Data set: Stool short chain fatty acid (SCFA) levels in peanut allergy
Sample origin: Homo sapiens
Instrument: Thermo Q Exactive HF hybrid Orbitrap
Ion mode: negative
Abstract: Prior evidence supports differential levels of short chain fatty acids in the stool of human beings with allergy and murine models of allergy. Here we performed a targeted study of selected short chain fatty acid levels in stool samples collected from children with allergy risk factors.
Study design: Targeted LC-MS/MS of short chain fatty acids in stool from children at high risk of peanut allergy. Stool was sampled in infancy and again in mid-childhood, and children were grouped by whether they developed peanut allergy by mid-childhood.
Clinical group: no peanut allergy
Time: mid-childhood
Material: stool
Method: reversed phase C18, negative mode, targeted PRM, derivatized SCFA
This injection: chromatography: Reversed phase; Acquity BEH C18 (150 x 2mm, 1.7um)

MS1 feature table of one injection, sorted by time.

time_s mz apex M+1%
359 183.9126 5.4e3 -
359 256.9208 4.6e3 -
359 215.9263 4.3e3 -
359 377.8441 4.2e3 -
359 229.1080 4.5e3 -
359 314.9909 3.8e3 -
359 339.9086 9.1e3 -
359 222.9835 6.3e3 -
359 159.8686 4.2e3 -
359 303.9322 3.8e3 -
360 283.9471 6.9e3 -
360 283.8562 5.4e3 -
360 243.1237 4.3e3 -
360 489.8713 3.9e3 -
360 417.9254 6.1e3 -
360 332.0659 5.7e3 -
360 209.8334 5.4e3 -
360 155.9306 4.4e3 -
360 333.0184 4.3e3 -
360 176.9223 7.5e3 -
360 156.9150 6.9e3 -
360 189.8885 5.2e3 -
360 196.9465 1.6e4 -
360 248.9095 5.6e3 -
360 318.8751 4.4e3 -
360 398.8870 4.3e3 -
361 174.9139 7.6e3 -
361 319.9838 5.0e3 -
361 324.9429 4.3e3 -
361 400.0871 5.7e3 -
361 274.9605 4.7e3 -
361 327.8596 4.1e3 -
361 254.9058 3.8e3 -
361 356.1104 7.7e3 -
361 286.9700 4.8e3 -
361 323.9095 4.4e3 -
361 342.9478 3.9e3 -
361 170.8702 3.8e3 -
362 360.1318 5.0e3 -
362 298.9430 4.4e3 -
362 255.8818 4.1e3 -
362 268.9073 3.8e3 -
362 235.9903 9.2e3 -
362 174.9965 7.1e3 -
362 186.1130 4.6e3 -
362 245.1031 3.9e3 -
362 164.0346 5.2e3 -
362 494.2723 6.0e3 -
362 298.8876 4.5e3 -
362 277.0944 4.2e3 -
362 393.8499 3.9e3 -
362 240.8708 3.8e3 -
363 383.0063 5.2e3 -
363 192.8899 4.8e3 -
363 261.8925 4.4e3 -
363 244.8881 4.1e3 -
363 420.8600 4.0e3 -
363 347.0848 1.4e4 -
363 265.1309 7.9e3 -
363 493.2688 1.5e4 -
363 363.8762 4.5e3 -
363 249.9187 4.4e3 -
363 356.8882 3.8e3 -
364 236.0676 1.5e4 -
364 336.1682 8.7e3 -
364 189.1319 6.2e3 -
364 160.9820 4.1e3 -
364 377.8443 4.0e3 -
364 318.8751 4.3e3 -
364 323.1000 4.1e3 -
364 377.8577 4.0e3 -
365 308.9818 2.1e4 -
365 240.9941 1.4e4 -
365 301.9413 5.1e3 -
365 343.8938 5.5e3 -
366 153.9959 6.5e3 -
366 200.1288 4.3e3 -
366 275.9939 4.1e3 -
366 266.0785 9.7e3 -
366 322.1522 8.2e3 -
366 307.1051 6.1e3 -
366 283.0649 4.1e3 -
366 155.0454 4.0e3 -
366 159.0848 3.8e3 -
367 362.1838 8.0e3 -
367 325.9067 4.3e3 -
367 393.8499 4.1e3 -
367 201.1128 3.9e3 -
367 227.0924 3.8e3 -
367 304.9177 8.5e3 -
367 273.9235 6.7e3 -
367 214.1072 4.3e3 -
367 255.8222 3.8e3 -
367 284.9249 3.8e3 -
367 166.9260 7.4e3 -
367 287.9128 4.5e3 -
367 291.8748 4.2e3 -
367 289.8905 4.2e3 -
367 186.8875 3.8e3 -
368 211.0972 6.8e3 -
368 186.0014 6.4e3 -
368 387.1150 4.1e3 -
368 162.8383 3.9e3 -
368 235.9902 9.5e3 -
368 303.0738 7.5e3 -
368 174.9964 7.3e3 -
368 470.1032 6.8e3 -
368 249.0300 6.3e3 -
368 181.0156 6.0e3 -
368 274.9605 5.0e3 -
368 282.8836 3.7e3 -
368 467.1398 1.3e4 -
368 348.9543 4.9e3 -
368 217.1079 4.0e3 -
368 319.8879 3.9e3 -
368 210.9496 3.8e3 -
368 178.9206 3.7e3 -
369 411.8940 5.8e3 -
369 410.0821 1.1e4 -
369 268.0077 7.5e3 -
369 402.8991 5.6e3 -
369 198.9661 4.6e3 -
369 489.8714 3.9e3 -
369 298.9428 3.8e3 -
369 157.8716 9.0e3 -
369 235.8632 8.3e3 -
369 156.8940 7.8e3 -
369 333.0184 4.1e3 -
369 154.0137 2.0e4 -
369 154.9320 5.1e3 -
369 366.0404 4.8e3 -
369 214.1073 3.9e3 -
370 235.9900 9.0e3 -
370 155.0453 4.2e3 -
370 240.9108 1.3e4 -
370 213.9823 4.9e3 -
371 164.0458 5.0e3 -
371 332.9323 4.1e3 -
371 298.1047 1.1e4 -
371 361.1006 4.8e3 -
371 464.8790 4.0e3 -
371 171.0193 3.8e3 -
371 241.1022 7.8e3 -
371 377.8442 5.1e3 -
371 457.0894 4.2e3 -
372 334.0815 8.6e3 -
372 389.1020 4.9e3 -
372 311.1690 4.4e3 -
372 284.9249 3.9e3 -
372 206.0568 1.9e4 -
372 435.1072 1.5e4 -
372 179.0343 6.0e3 -
372 411.8551 6.0e3 -
372 192.8899 3.9e3 -
372 268.9072 3.8e3 -
372 271.0648 3.7e3 -
372 429.8600 7.5e3 45
372 355.0954 5.7e3 -
372 300.0839 7.5e3 -
372 174.9962 7.5e3 -
372 352.1630 6.7e3 -
372 174.0014 6.4e3 -
372 181.0156 5.7e3 -
372 407.2053 5.4e3 -
372 204.9663 4.3e3 -
372 196.9434 4.2e3 -
372 159.8686 4.1e3 -
373 368.0714 1.3e4 -
373 254.0783 6.4e3 -
373 160.9146 4.7e3 -
373 324.9428 4.2e3 -
373 204.9365 4.1e3 -
373 210.9496 4.1e3 -
373 295.0508 4.4e3 -
373 223.0915 3.9e3 -
373 227.0923 4.9e3 -
373 156.9867 4.8e3 -
373 387.1150 4.7e3 -
374 354.8963 4.2e3 -
374 215.8682 1.7e4 -
374 300.9194 4.2e3 -
374 226.0696 4.1e3 -
374 218.9700 4.0e3 -
374 208.9732 3.8e3 -
374 196.9465 1.6e4 -
374 217.8653 1.2e4 -
374 411.8551 4.7e3 -
374 174.9141 7.4e3 -
374 261.1346 6.1e3 -
374 345.8645 5.2e3 -
375 324.0840 8.7e3 -
375 320.0638 8.3e3 -
375 363.8761 4.5e3 -
375 190.9041 4.0e3 -
375 316.8876 3.9e3 -
375 325.0557 1.2e4 -
375 438.0771 7.5e3 -
375 200.1288 5.4e3 -
375 201.0764 3.7e3 -
375 350.8586 6.7e3 -
375 180.9294 6.6e3 -
376 286.9700 4.5e3 -
376 213.9183 3.7e3 -
376 234.9341 5.7e3 -
376 263.1502 8.6e3 -
376 157.8716 8.6e3 -
376 174.9963 7.3e3 -
376 309.0844 4.3e3 -
376 342.8251 4.1e3 -
376 240.9028 4.0e3 -
376 159.9644 3.7e3 -
376 256.9207 4.2e3 -
376 198.1131 4.2e3 -
377 388.8916 5.7e3 -
377 196.8942 3.9e3 -
377 283.9544 3.9e3 -
377 235.9623 3.8e3 -
377 298.9434 4.1e3 -
378 244.8881 4.7e3 -
378 341.1106 7.5e3 -
378 154.9457 4.0e3 -
378 291.1102 9.3e3 -
378 408.1221 4.9e3 -
378 322.1523 1.9e4 -
378 336.1682 9.3e3 -
378 314.0918 5.5e3 -
378 208.9732 4.2e3 -
379 323.1000 8.9e3 -
379 291.0738 5.7e3 -
379 344.1102 8.7e3 -
379 356.1103 7.4e3 -
379 437.0930 6.2e3 -
379 280.9195 5.1e3 -
379 412.0979 9.3e3 -
379 287.0788 4.1e3 -
380 208.9606 4.2e3 -
380 235.9901 9.8e3 -
380 401.0719 6.0e3 -
380 254.9058 5.3e3 -
380 183.9126 4.8e3 -
380 276.9223 4.4e3 -
380 289.8905 3.9e3 -
380 194.9882 4.9e3 -
381 396.0663 8.3e3 -
381 393.1035 6.2e3 -
381 245.1030 4.3e3 -
381 235.8634 7.8e3 -
381 279.1101 5.9e3 -
381 352.0791 5.0e3 -
381 228.9939 4.3e3 -
381 237.9075 4.7e3 -
381 250.0471 4.4e3 -
381 287.9129 4.2e3 -
381 204.9365 4.1e3 -
382 362.1838 1.9e4 -
382 200.1288 4.0e3 -
382 196.9465 1.5e4 -
382 235.9903 9.2e3 -
382 174.9964 7.4e3 -
382 401.9258 7.2e3 -
382 249.0300 6.4e3 -
382 181.0156 5.8e3 -
382 377.8442 4.0e3 -
382 200.9401 3.8e3 -
382 186.8875 4.5e3 -
382 210.9496 4.2e3 -
383 197.0813 4.9e3 -
383 402.8991 4.0e3 -
383 319.9838 4.2e3 -
383 348.9544 4.1e3 -
383 198.0461 3.8e3 -
383 266.0785 1.0e4 -
383 370.8867 7.9e3 -
383 161.0448 3.9e3 -
384 489.8714 4.0e3 -
384 342.9478 3.8e3 -
384 408.0666 5.9e3 -
384 456.0878 1.0e4 -
384 365.8894 5.6e3 -
385 174.9965 7.3e3 -
385 249.0302 5.6e3 -
385 181.0157 5.6e3 -
385 310.0684 9.1e3 -
385 235.9903 9.0e3 -
385 164.0458 3.7e3 -
385 227.0383 5.3e3 -
385 201.1128 4.2e3 -
386 180.9229 9.3e3 -
386 469.9133 6.3e3 -
386 424.0617 5.9e3 -
386 191.1445 4.3e3 -
386 398.8869 4.0e3 -
386 356.0740 5.3e3 -
386 167.0342 4.1e3 -
386 332.9323 4.1e3 -
386 300.9195 4.3e3 -
386 207.9185 3.8e3 -
387 169.8329 7.8e3 -
387 331.0817 4.4e3 -
387 173.1176 3.9e3 -
387 201.0764 3.8e3 -
387 155.0705 4.3e3 -
387 159.8860 4.1e3 -
388 285.0804 1.0e4 -
388 166.9260 7.1e3 -
388 292.0579 1.8e4 -
388 276.9223 4.4e3 -
388 244.9603 4.1e3 -
388 257.1031 8.8e3 -
389 174.9972 6.2e3 -
389 196.8942 4.6e3 -
389 178.9206 4.1e3 -
389 218.9341 3.7e3 -
389 438.8742 3.9e3 -
389 264.0628 1.8e4 -
389 439.1087 4.1e3 -
389 156.9867 3.9e3 -
390 378.0558 1.1e4 -
390 235.8634 5.9e3 -
390 182.9211 7.0e3 -
390 180.9305 5.0e3 -
390 236.7587 4.2e3 -
390 356.8881 3.8e3 -
390 280.8985 3.8e3 -
390 174.9963 7.1e3 -
390 154.9320 4.4e3 -
390 155.0453 4.4e3 -
390 226.9006 3.8e3 -
391 283.9543 4.0e3 -
391 348.9543 3.8e3 -
391 187.8730 3.7e3 -
391 298.1046 6.8e3 -
391 249.0298 5.8e3 -
391 412.0978 1.4e4 -
391 391.0876 6.5e3 -
391 227.0383 5.6e3 -
391 181.9168 4.4e3 -
391 321.9118 3.8e3 -
391 155.0705 3.8e3 -
392 489.8714 4.7e3 -
392 405.8766 3.8e3 -
392 159.9644 3.7e3 -
392 248.8909 6.4e3 -
392 224.9130 5.3e3 -
392 198.0460 4.1e3 -
392 154.0137 3.8e3 -
392 289.8905 4.2e3 -
392 255.8221 3.8e3 -
393 159.8686 4.0e3 -
393 266.0785 7.6e3 -
393 206.0568 2.2e4 -
393 416.8471 4.4e3 -
393 291.1102 7.0e3 -
393 405.1032 6.3e3 -
393 181.0153 5.4e3 -
393 433.8369 3.9e3 -
394 323.9095 5.9e3 -
394 249.0301 5.3e3 -
394 336.0413 4.5e3 -
395 217.1079 4.3e3 -
395 254.0782 4.0e3 -
395 189.8884 3.9e3 -
395 167.8359 9.5e3 -
395 196.9465 1.6e4 -
395 166.9260 7.5e3 -
395 298.9419 3.8e3 -
395 368.0714 6.3e3 -
395 295.8819 4.5e3 -
395 377.8442 3.9e3 -
396 155.0453 4.1e3 -
396 228.9939 3.9e3 -
396 271.1190 4.2e3 -
396 235.9893 9.2e3 -
396 174.9958 7.5e3 -
396 249.0295 6.6e3 -
396 181.0152 5.7e3 -
396 176.8835 4.5e3 -
396 340.8864 4.4e3 -
396 261.8925 4.2e3 -
396 322.8933 4.1e3 -
397 227.0382 5.0e3 -
397 238.0832 2.2e4 -
397 192.8899 4.8e3 -
397 337.1158 4.6e3 -
397 195.0658 4.5e3 -
397 173.1177 4.0e3 -
397 352.0765 1.0e4 -
397 180.9229 9.9e3 -
397 283.9294 3.9e3 -
398 319.8879 4.1e3 -
398 430.0871 1.8e4 -
398 316.0941 1.1e4 -
398 280.0941 7.4e3 -
399 362.0998 1.1e4 -
399 329.0896 4.3e3 -
399 268.0942 3.9e3 -
399 186.1130 5.5e3 -
399 218.9701 4.6e3 -
399 204.9365 4.2e3 -
399 244.8881 4.0e3 -
